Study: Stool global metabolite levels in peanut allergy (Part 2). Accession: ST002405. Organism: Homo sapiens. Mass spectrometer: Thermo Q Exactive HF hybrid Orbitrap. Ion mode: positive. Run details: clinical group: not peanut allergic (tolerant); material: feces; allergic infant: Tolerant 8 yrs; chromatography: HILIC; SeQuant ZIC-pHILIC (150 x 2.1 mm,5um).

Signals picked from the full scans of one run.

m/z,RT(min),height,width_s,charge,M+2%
265.1304,12.77,3.3e5,14,1,7
130.0867,12.77,2.8e5,106,-,-
146.0275,12.77,1.8e5,12,-,-
152.1286,12.77,1.7e5,25,-,-
238.1295,12.77,1.4e5,15,-,-
303.1760,12.77,1.4e5,16,-,-
174.1130,12.77,1.0e5,25,-,-
265.1284,12.79,2.0e5,22,1,12
92.0713,12.81,2.8e5,21,-,-
230.1868,12.81,1.8e5,6,-,-
88.0764,12.83,2.2e5,38,-,-
253.1174,12.83,2.2e5,15,1,-
253.1191,12.85,2.5e5,13,1,-
180.0871,12.85,2.2e5,22,-,-
197.0981,12.85,1.9e5,13,-,-
343.1629,12.85,1.2e5,18,1,-
170.1655,12.92,5.1e5,40,-,-
427.1237,12.92,1.0e5,13,-,-
198.1605,12.94,4.9e5,13,-,-
413.1193,12.94,4.1e5,16,1,-
148.0608,12.94,3.3e5,21,-,-
163.1333,12.94,1.9e5,81,-,-
214.0913,12.94,1.6e5,70,-,-
205.1188,12.97,2.7e5,11,1,-
285.1432,12.97,1.3e5,11,-,-
285.1456,12.97,1.2e5,11,-,-
413.1217,12.99,3.7e5,16,1,-
301.1516,13.01,1.5e5,21,1,-
289.1627,13.05,2.5e5,16,1,-
351.1764,13.07,5.5e5,16,1,-
289.1608,13.07,2.2e5,16,1,-
301.1494,13.07,1.5e5,24,1,-
373.1564,13.07,1.2e5,18,-,-
309.1642,13.09,2.2e5,15,1,-
373.1599,13.09,1.3e5,18,1,-
329.1693,13.14,2.2e5,13,1,-
329.1719,13.16,2.6e5,12,1,-
156.0771,13.18,5.7e5,26,1,-
309.1666,13.18,2.2e5,15,1,-
278.1257,13.18,1.9e5,27,-,-
278.1237,13.18,1.7e5,29,-,-
417.1847,13.18,1.7e5,20,1,-
417.1885,13.18,1.4e5,20,1,-
189.1602,13.20,6.0e5,20,1,-
148.0971,13.20,5.9e5,33,-,-
185.1289,13.39,1.1e5,27,-,-
128.9539,13.41,6.4e5,53,-,-
147.1131,13.41,3.5e5,15,-,-
249.1435,13.43,1.3e5,20,1,-
133.0977,13.43,1.2e5,13,-,-
249.1451,13.45,2.0e5,17,1,-
247.1400,13.52,4.1e5,10,1,-
219.1341,13.52,3.1e5,13,1,-
233.1500,13.54,1.5e5,14,-,-
166.1077,13.56,5.0e5,32,-,-
291.1551,13.56,3.5e5,18,1,-
204.0506,13.56,2.3e5,13,1,-
104.1075,13.58,4.5e5,25,-,-
213.0987,13.58,3.6e5,144,-,-
147.1131,13.58,3.0e5,11,-,-
180.1596,13.65,1.0e5,22,-,-
152.1286,13.67,2.3e5,55,-,-
122.0968,13.69,4.8e5,44,1,-
159.1128,13.69,3.6e5,5,-,-
214.0910,13.71,1.7e5,45,-,-
159.1842,13.71,1.7e5,5,-,-
258.1437,13.71,1.1e5,13,-,-
301.1516,13.73,2.7e5,16,1,-
171.1495,13.73,2.1e5,204,-,-
105.0704,13.73,1.7e5,19,-,-
199.1191,13.75,4.8e5,19,1,-
159.1137,13.75,4.3e5,6,-,-
163.1330,13.75,3.4e5,50,1,-
194.1655,13.75,3.0e5,27,1,-
319.1626,13.75,1.5e5,17,-,-
236.1830,13.75,1.5e5,24,-,-
167.1180,13.75,1.4e5,38,-,-
301.1491,13.77,2.7e5,16,1,-
290.1718,13.77,2.3e5,20,-,-
166.0648,13.77,1.2e5,24,-,-
159.1854,13.79,5.4e5,11,1,-
290.1696,13.79,1.9e5,22,-,-
246.2513,13.79,1.3e5,15,-,-
319.1595,13.81,1.4e5,17,1,-
158.6729,13.81,1.2e5,10,-,-
202.1545,13.81,1.2e5,10,-,-
227.0658,13.83,1.3e5,12,-,-
180.1597,13.83,1.1e5,22,-,-
177.1236,13.86,3.3e5,17,-,-
122.0068,13.86,1.1e5,19,-,-
247.1771,13.86,1.0e5,16,-,-
160.1466,13.88,5.1e5,18,1,6
97.9920,13.88,2.1e5,65,-,-
354.2866,13.88,1.1e5,43,-,-
244.0475,13.88,1.0e5,11,-,-
159.1861,13.90,5.1e5,7,-,-
165.0678,13.90,1.5e5,40,-,-
207.1346,13.90,1.4e5,15,-,-
146.1655,13.90,1.0e5,53,-,-
244.0493,13.92,2.0e5,11,-,-
243.1454,13.94,1.1e5,16,-,-
105.0428,13.94,1.0e5,24,-,-
166.0649,13.96,1.5e5,28,-,-
202.1553,13.98,3.0e5,19,1,-
134.0815,13.98,1.2e5,29,-,-
236.1836,14.00,1.7e5,49,-,-
180.0448,14.00,1.4e5,82,-,-
309.1646,14.02,4.7e5,16,1,-
159.1849,14.02,3.2e5,10,-,-
220.1176,14.02,1.7e5,44,-,-
172.0971,14.02,1.4e5,6,-,-
194.1656,14.02,1.4e5,10,-,-
156.0773,14.02,1.3e5,41,-,-
74.0972,14.04,1.7e5,189,-,-
309.1663,14.06,3.3e5,15,1,-
247.1646,14.06,3.0e5,15,1,-
247.1658,14.08,3.1e5,18,1,-
157.1340,14.08,1.3e5,47,-,-
159.1860,14.12,2.1e5,10,-,-
159.1138,14.12,1.6e5,4,-,-
136.0972,14.17,2.3e5,24,-,-
190.1079,14.17,1.9e5,19,-,-
98.0971,14.17,1.7e5,25,-,-
172.0972,14.23,2.9e5,22,-,-
146.1180,14.23,1.9e5,22,-,-
122.0068,14.23,1.2e5,25,-,-
148.0609,14.23,1.0e5,17,-,-
136.0973,14.29,2.3e5,30,-,-
180.1235,14.29,1.7e5,22,-,-
168.9464,14.29,1.5e5,74,-,-
120.9727,14.29,1.1e5,63,-,-
97.9920,14.38,2.0e5,35,-,-
137.1077,14.40,3.6e5,23,1,-
100.0763,14.43,2.4e5,63,-,-
214.0912,14.45,1.3e5,53,-,-
266.1856,14.47,2.6e5,21,1,-
266.1861,14.51,2.6e5,50,-,-
161.1288,14.57,2.5e5,31,1,-
122.0068,14.57,1.3e5,30,-,-
220.1183,14.60,1.9e5,69,-,-
214.0912,14.66,1.2e5,33,-,-
137.9842,14.75,1.2e5,76,-,-
146.9806,14.77,3.8e5,175,-,-
213.0990,14.77,1.6e5,31,-,-
150.0915,14.79,2.4e5,36,-,-
205.1553,14.79,1.9e5,17,1,-
145.1014,14.81,3.6e5,5,-,-
266.1872,14.81,1.6e5,27,-,-
205.1541,14.83,1.3e5,24,-,-
252.1692,14.86,1.0e5,14,-,-
238.1550,14.88,5.4e5,14,1,-
152.1283,14.90,3.1e5,53,-,-
166.1077,14.90,1.8e5,28,-,-
220.1189,14.90,1.3e5,26,-,-
121.0651,14.90,9.9e4,22,-,-
145.0701,14.94,1.4e5,9,-,-
142.9389,14.96,3.4e5,16,-,-
130.0867,14.96,1.9e5,62,-,-
90.0556,14.96,1.3e5,89,-,-
156.0772,14.96,1.1e5,21,-,-
354.2863,14.96,1.0e5,43,-,-
164.9207,14.98,2.1e5,21,-,-
87.1004,14.98,1.4e5,23,-,-
148.0606,14.98,1.2e5,34,-,-
147.1401,15.00,5.4e5,24,1,-
129.1106,15.00,2.8e5,26,-,-
148.0967,15.00,2.0e5,44,-,-
145.1971,15.00,1.7e5,10,-,-
153.1025,15.00,1.6e5,9,-,-
120.1021,15.00,1.2e5,10,-,-
183.9654,15.00,1.0e5,8,-,-
197.1289,15.02,1.2e5,32,-,-
167.1182,15.05,2.2e5,34,-,-
238.1556,15.07,3.2e5,19,-,-
145.5488,15.07,1.4e5,20,-,-
144.7512,15.07,1.0e5,24,-,-
167.1156,15.09,2.2e5,19,-,-
289.2608,15.09,1.1e5,15,-,-
122.0067,15.11,1.2e5,14,-,-
144.7187,15.13,2.1e5,10,-,-
145.5503,15.13,2.0e5,24,-,-
137.9841,15.13,1.3e5,24,-,-
105.0428,15.13,1.0e5,41,-,-
146.1650,15.13,1.0e5,11,-,-
145.1160,15.15,1.7e5,14,-,-
168.1022,15.15,1.4e5,44,-,-
180.0446,15.15,1.1e5,30,-,-
128.0712,15.15,1.0e5,5,-,-
149.1073,15.17,3.2e5,36,-,-
236.1847,15.17,1.7e5,90,-,-
163.1232,15.17,1.3e5,32,-,-
145.1658,15.21,5.3e5,10,-,-
237.1606,15.21,2.0e5,20,1,-
186.9440,15.21,1.2e5,12,-,-
145.1033,15.23,3.1e5,5,-,-
137.1077,15.23,2.4e5,10,-,-
155.1179,15.23,2.2e5,7,-,-
237.1586,15.23,1.7e5,20,1,-
137.9842,15.27,1.5e5,8,-,-
174.1239,15.27,1.1e5,11,-,-
120.1024,15.29,2.5e5,31,-,-
120.1023,15.31,3.3e5,16,-,-
146.1652,15.31,1.1e5,23,-,-
77.0797,15.33,1.1e5,26,-,-
166.0649,15.33,1.0e5,19,-,-
260.1959,15.35,2.9e5,19,1,-
155.1182,15.35,2.0e5,20,-,-
227.1398,15.38,1.4e5,28,1,-
260.1975,15.40,2.8e5,19,1,-
122.0068,15.40,1.5e5,15,-,-
145.1032,15.40,1.3e5,9,-,-
143.1183,15.42,1.7e5,25,-,-
227.1381,15.42,1.6e5,27,1,-
137.9842,15.44,1.3e5,15,-,-
136.0973,15.50,3.0e5,9,-,-
150.1128,15.50,1.9e5,15,-,-
118.1060,15.59,2.0e5,22,-,-
88.0764,15.63,5.2e5,34,-,-
168.9464,15.63,1.6e5,25,-,-
186.9445,15.65,1.2e5,24,-,-
157.0975,15.74,6.0e5,17,1,-
143.1184,15.74,1.0e5,10,-,-
197.1289,15.78,2.7e5,22,1,-
123.0921,15.80,4.2e5,23,-,-
120.9728,15.82,1.7e5,50,-,-
130.0866,15.91,6.5e5,27,-,-
153.1026,15.91,6.4e5,37,1,-
122.0069,15.91,1.8e5,57,-,-
137.9844,15.91,1.3e5,9,1,-
163.1333,15.93,1.9e5,11,-,-
97.9920,15.95,2.7e5,104,-,-
186.9445,15.95,1.2e5,17,-,-
217.1552,15.97,3.0e5,14,-,-
252.1717,16.04,1.5e5,14,-,-
137.9844,16.11,1.5e5,12,-,-
161.1290,16.13,1.9e5,23,-,-
294.1825,16.15,1.2e5,25,1,-
294.1799,16.19,1.3e5,24,1,-
104.0711,16.35,6.4e5,596,-,-
146.9807,16.35,3.2e5,188,-,-
213.1236,16.35,2.4e5,25,-,-
227.1398,16.35,1.4e5,29,-,-
268.1663,16.37,2.2e5,25,1,-
186.9445,16.37,1.7e5,28,-,-
122.0721,16.39,1.2e5,9,-,-
268.1645,16.42,2.3e5,21,1,-
213.0990,16.42,1.6e5,38,-,-
180.0450,16.44,1.3e5,12,-,-
120.1024,16.50,2.3e5,22,-,-
272.1715,16.52,3.3e5,17,1,-
135.0922,16.52,2.3e5,22,-,-
213.1236,16.52,1.9e5,21,-,-
148.0973,16.52,1.1e5,29,-,-
214.0913,16.52,1.0e5,42,-,-
122.0069,16.59,1.9e5,17,-,-
250.1559,16.61,1.3e5,26,1,-
129.1027,16.63,1.3e5,26,-,-
253.1555,16.72,1.6e5,13,-,-
135.0922,16.74,2.1e5,13,-,-
137.9843,16.74,1.9e5,51,-,-
202.9223,16.74,1.0e5,61,-,-
213.0987,16.76,1.9e5,22,1,-
217.1184,16.76,1.2e5,21,1,-
250.1539,16.76,1.2e5,30,-,-
166.0650,16.76,1.1e5,45,-,-
145.1339,16.81,3.6e5,18,-,-
135.0922,16.85,1.2e5,7,-,-
384.2258,16.85,1.1e5,22,1,-
152.1285,16.87,2.6e5,168,-,-
166.1079,16.87,2.0e5,16,-,-
299.1892,16.87,9.9e4,23,1,-
154.0867,16.92,2.0e5,26,-,-
234.0777,16.92,1.7e5,29,-,-
217.1192,16.92,1.0e5,14,1,-
153.1026,17.00,3.4e5,21,-,-
280.1666,17.00,1.7e5,23,1,-
120.9728,17.02,2.2e5,82,-,-
268.1658,17.02,2.1e5,24,-,-
280.1645,17.02,2.1e5,22,1,-
265.1127,17.04,1.6e5,14,-,-
76.0764,17.07,1.2e5,43,-,-
164.1286,17.09,2.9e5,27,-,-
159.1133,17.09,1.1e5,44,-,-
161.1289,17.17,2.0e5,23,1,-
268.1664,17.17,1.4e5,12,1,-
102.0919,17.22,6.8e5,28,1,-
259.1412,17.22,1.0e5,26,-,-
328.1879,17.26,1.5e5,32,1,-
186.9444,17.28,2.2e5,148,1,-
137.9842,17.28,1.2e5,5,-,-
328.1850,17.30,1.7e5,31,1,-
104.1075,17.32,6.4e5,26,-,-
236.1844,17.32,1.7e5,65,-,-
180.0448,17.32,1.6e5,142,-,-
202.9221,17.32,1.2e5,49,-,-
137.9843,17.37,1.5e5,5,-,-
238.1557,17.37,1.3e5,13,-,-
118.0867,17.39,4.4e5,172,1,-
243.1331,17.39,1.4e5,28,-,-
166.0649,17.41,9.9e4,18,-,-
70.0659,17.43,1.6e5,9,-,-
243.1348,17.45,1.3e5,35,1,-
220.1182,17.48,1.2e5,17,-,-
183.1132,17.50,6.7e5,22,1,-
137.9843,17.50,1.4e5,9,-,-
175.1445,17.52,3.5e5,21,-,-
167.1183,17.52,2.7e5,23,-,-
240.1432,17.59,1.1e5,6,-,-
74.0972,17.61,1.9e5,139,-,-
298.1748,17.61,1.8e5,18,1,-
298.1773,17.61,1.7e5,18,1,-
137.9843,17.61,1.4e5,11,-,-
221.1503,17.61,1.3e5,18,-,-
115.0871,17.61,1.2e5,15,-,-
112.0874,17.61,1.1e5,39,-,-
195.1133,17.61,1.1e5,28,-,-
166.0649,17.61,1.1e5,99,-,-
221.1494,17.63,1.4e5,26,-,-
289.1515,17.67,2.3e5,47,-,-
186.1436,17.67,1.3e5,10,-,-
234.0772,17.69,1.4e5,43,-,-
167.1184,17.69,1.0e5,8,1,-
289.1494,17.73,2.1e5,45,-,-
234.0776,17.75,1.7e5,39,-,-
220.1183,17.78,1.7e5,23,-,-
122.0068,17.88,2.1e5,78,-,-
137.9843,17.91,1.4e5,14,1,-
137.9843,18.02,1.8e5,12,-,-
236.1843,18.06,1.4e5,44,-,-
163.1333,18.08,2.4e5,195,-,-
213.0988,18.08,2.3e5,97,-,-
220.1183,18.08,1.8e5,29,1,-
132.1023,18.10,3.1e5,62,-,-
122.0068,18.10,2.5e5,44,1,-
219.1342,18.10,1.9e5,28,1,-
202.9219,18.10,1.2e5,21,-,-
145.1340,18.10,1.2e5,32,-,-
162.1323,18.19,1.2e5,20,-,-
236.1842,18.21,1.6e5,30,-,-
137.9843,18.23,1.3e5,6,-,-
299.1603,18.30,3.6e5,23,1,-
118.0867,18.30,2.3e5,203,-,-
236.1832,18.30,1.8e5,98,-,-
234.0774,18.36,1.8e5,23,-,-
144.1024,18.36,1.4e5,27,-,-
219.1346,18.36,1.2e5,9,1,-
220.1184,18.36,1.1e5,17,-,-
120.1023,18.38,5.6e5,22,-,-
252.1348,18.44,1.5e5,13,1,-
202.9221,18.44,1.1e5,39,-,-
213.0987,18.51,1.8e5,16,-,-
102.0920,18.51,1.1e5,36,-,-
137.9842,18.55,1.7e5,28,-,-
120.9727,18.57,2.6e5,92,-,-
168.9464,18.57,2.6e5,193,-,-
303.1544,18.60,3.1e5,20,1,-
202.9218,18.68,1.1e5,10,-,-
213.0987,18.70,1.2e5,10,-,-
76.0764,18.75,3.2e5,28,-,-
106.0868,18.81,3.9e5,22,-,-
137.9842,18.81,1.9e5,18,-,-
95.0609,18.86,6.5e5,40,-,-
130.0867,18.94,2.5e5,21,-,-
160.0760,18.94,2.5e5,18,-,-
87.1004,18.96,5.4e5,102,-,-
292.1490,18.96,2.2e5,53,1,-
192.1215,18.96,1.5e5,34,-,-
202.9223,18.98,1.1e5,10,-,-
186.9445,19.05,1.1e5,14,-,-
122.0068,19.07,1.5e5,28,-,-
171.1497,19.09,1.3e5,6,-,-
292.1511,19.15,2.1e5,62,1,-
132.1023,19.15,1.5e5,13,-,-
214.0903,19.18,1.2e5,12,-,-
234.0769,19.20,3.0e5,18,1,-
152.1284,19.20,2.8e5,36,-,-
314.2118,19.20,1.5e5,36,-,-
147.0799,19.20,1.3e5,22,-,-
147.1443,19.25,1.3e5,5,-,-
160.0761,19.27,2.7e5,46,1,-
358.2018,19.29,1.6e5,19,-,-
147.0806,19.33,1.7e5,14,-,-
191.1030,19.35,5.8e5,19,1,-
147.1448,19.35,1.8e5,8,-,-
191.0771,19.37,5.2e5,22,-,-
358.1987,19.37,1.9e5,21,1,-
115.0870,19.37,1.2e5,28,-,-
213.0986,19.39,2.7e5,27,-,-
166.0649,19.39,1.0e5,35,-,-
256.1016,19.41,2.2e5,30,1,-
214.0910,19.41,1.7e5,24,-,-
314.2090,19.41,1.7e5,41,1,-
234.0773,19.44,2.9e5,23,1,-
192.1217,19.44,1.5e5,18,-,-
234.0776,19.50,3.0e5,18,1,-
213.0987,19.54,2.0e5,8,-,-
128.0711,19.56,1.5e5,28,-,-
192.1217,19.58,1.4e5,9,-,-
102.0920,19.60,2.5e5,29,-,-
99.0923,19.64,1.1e5,27,-,-
